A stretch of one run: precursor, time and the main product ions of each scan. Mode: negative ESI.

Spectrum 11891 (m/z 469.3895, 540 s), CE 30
strong (>30%): 425.8420 160.8709 75.0089 59.0138

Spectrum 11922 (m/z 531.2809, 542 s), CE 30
strong (>30%): 399.2092 363.6720 127.0389 97.0665 87.0089 79.0383 59.0139

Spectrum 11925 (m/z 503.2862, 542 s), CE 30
strong (>30%): 490.8317 459.4335 113.0607 59.0139

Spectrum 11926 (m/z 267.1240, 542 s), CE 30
strong (>30%): 168.9129 140.5681 80.7539

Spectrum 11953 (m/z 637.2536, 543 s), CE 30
strong (>30%): 577.2327 561.2043 493.1393
medium (5-30%): 217.9532 76.0313

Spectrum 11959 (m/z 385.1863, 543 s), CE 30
strong (>30%): 385.1898 376.9983 113.0607 59.0138

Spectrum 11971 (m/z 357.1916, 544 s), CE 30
strong (>30%): 357.1894 226.8873 143.0702 93.1243 87.0085 59.0138 57.0347

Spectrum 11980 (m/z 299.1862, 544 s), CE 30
strong (>30%): 299.1893 217.0034 87.0088 59.0139
medium (5-30%): 283.9907 173.9249 156.9919 102.1307

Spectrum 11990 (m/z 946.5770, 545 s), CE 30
strong (>30%): 141.0167
medium (5-30%): 355.9310 229.9797 214.7590

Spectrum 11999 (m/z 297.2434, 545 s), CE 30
strong (>30%): 297.2433
weak (<5%): 208.1453

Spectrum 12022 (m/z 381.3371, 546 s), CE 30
strong (>30%): 381.3340
medium (5-30%): 252.9502 59.0139 57.0347

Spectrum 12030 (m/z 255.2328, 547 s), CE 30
strong (>30%): 255.2324
weak (<5%): 87.0087

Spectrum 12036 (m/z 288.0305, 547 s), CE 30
strong (>30%): 59.0138
medium (5-30%): 227.9725 203.9726 185.9629
weak (<5%): 228.9809

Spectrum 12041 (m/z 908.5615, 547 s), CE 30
strong (>30%): 141.0168
medium (5-30%): 830.4902 676.6416 423.9631 420.3526 379.2449 137.8374 107.0826

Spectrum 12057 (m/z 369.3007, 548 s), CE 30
strong (>30%): 335.2414 279.7686 179.1496 131.1175 87.0089 59.0138

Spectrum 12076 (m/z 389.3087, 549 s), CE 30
strong (>30%): 59.0138
medium (5-30%): 287.8148 137.0315 87.0091

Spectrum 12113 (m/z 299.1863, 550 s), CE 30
strong (>30%): 299.1885 217.0034 59.0139
medium (5-30%): 192.1434 153.1466 139.1742 87.0089 79.9628

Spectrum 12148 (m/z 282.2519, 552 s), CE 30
strong (>30%): 282.2520
medium (5-30%): 166.1899 113.8731 83.0501 64.9408

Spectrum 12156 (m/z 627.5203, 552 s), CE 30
strong (>30%): 242.1903

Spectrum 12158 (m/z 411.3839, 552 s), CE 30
strong (>30%): 411.3880
medium (5-30%): 365.3831 337.8437 263.9262 214.8701 208.0058

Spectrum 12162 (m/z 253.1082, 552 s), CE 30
strong (>30%): 209.1548
medium (5-30%): 209.1339 156.9778 151.0763 90.9709

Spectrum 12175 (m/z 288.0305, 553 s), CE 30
strong (>30%): 59.0138
medium (5-30%): 227.9725 203.9729
weak (<5%): 228.9807 185.9627 155.1546

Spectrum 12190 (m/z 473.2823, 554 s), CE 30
strong (>30%): 473.2814
medium (5-30%): 87.0088 59.0139
weak (<5%): 72.9256

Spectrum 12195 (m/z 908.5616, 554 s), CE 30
strong (>30%): 141.0173
medium (5-30%): 308.3329 161.4955

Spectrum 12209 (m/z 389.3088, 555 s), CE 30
strong (>30%): 59.0138
medium (5-30%): 330.7097 210.9789 87.0091

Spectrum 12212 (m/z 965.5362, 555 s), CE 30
strong (>30%): 883.5339
medium (5-30%): 884.5434 581.3104 419.2567 301.2171 283.2649 241.0120 152.9966
weak (<5%): 746.3287 708.6233 171.1164

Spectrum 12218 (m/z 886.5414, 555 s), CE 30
strong (>30%): 886.5443
medium (5-30%): 583.3123 421.2644 420.2580 303.2244 302.2216 301.2179 284.2678 283.2652 243.0164 242.0155 241.0107 152.9966
weak (<5%): 308.0862 285.2710 260.3193 258.2306 223.0006 95.9249

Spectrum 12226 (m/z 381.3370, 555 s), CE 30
strong (>30%): 338.2824 169.9642 121.0294 61.9884 55.9200

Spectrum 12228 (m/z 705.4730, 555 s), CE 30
strong (>30%): 377.9238 314.1886 279.1562 180.0452 116.1034

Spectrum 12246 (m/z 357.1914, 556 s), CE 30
strong (>30%): 357.1887 184.0530 143.0714 87.0088 59.0139

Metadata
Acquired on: Thermo Orbitrap ID-X Tribrid
Run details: method: negative mode lipidomics, C18; run type: pooled QC; chromatography: Reversed phase; Thermo Accucore Vanquish C18+ UHPLC (100 x 2.1mm, 1.5um); material: Worms
Study: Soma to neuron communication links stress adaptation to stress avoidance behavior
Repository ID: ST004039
